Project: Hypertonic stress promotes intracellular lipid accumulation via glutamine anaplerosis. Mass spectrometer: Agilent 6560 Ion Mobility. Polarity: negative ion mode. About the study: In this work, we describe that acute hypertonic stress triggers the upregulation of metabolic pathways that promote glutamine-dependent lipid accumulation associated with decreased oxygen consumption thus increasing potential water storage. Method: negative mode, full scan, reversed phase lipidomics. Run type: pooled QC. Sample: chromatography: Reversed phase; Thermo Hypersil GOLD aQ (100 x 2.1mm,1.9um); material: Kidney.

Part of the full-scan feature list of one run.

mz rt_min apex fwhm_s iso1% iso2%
551.379 7.53 1.4e4 9 - -
299.259 7.53 1.4e4 11 - -
489.272 7.53 1.3e4 26 - -
431.227 7.53 1.2e4 25 - -
155.071 7.53 1.1e4 32 - -
329.160 7.53 1.1e4 31 - -
403.196 7.53 1.1e4 26 - -
577.027 7.53 1.0e4 142 - -
453.394 7.53 1.0e4 27 - -
445.206 7.53 9.4e3 9 - -
647.033 7.53 9.4e3 167 - -
127.040 7.53 9.3e3 34 - -
445.243 7.53 9.1e3 27 - -
273.098 7.53 8.5e3 11 - -
371.170 7.53 8.1e3 28 - -
381.175 7.53 7.8e3 7 - -
401.180 7.53 7.7e3 10 - -
139.007 7.55 1.2e4 24 - -
415.015 7.55 1.1e4 121 - -
573.028 7.55 1.1e4 162 - -
287.117 7.55 1.0e4 23 - -
245.103 7.55 9.5e3 25 - -
439.378 7.55 9.0e3 28 - -
615.030 7.55 9.0e3 169 - -
511.434 7.55 8.4e3 9 - -
129.976 7.55 8.1e3 11 - -
497.421 7.55 7.9e3 9 - -
139.076 7.55 7.8e3 35 - -
231.087 7.57 1.0e4 30 - -
621.032 7.57 1.0e4 279 - -
1094.929 7.57 9.6e3 97 - -
349.236 7.57 9.2e3 8 - -
242.988 7.57 8.7e3 27 - -
267.001 7.57 8.4e3 34 - -
295.004 7.57 8.3e3 8 - -
423.384 7.58 2.1e4 11 31 -
669.458 7.58 1.0e4 8 - -
315.009 7.58 9.5e3 20 - -
305.008 7.58 9.2e3 34 - -
507.022 7.60 9.7e3 198 - -
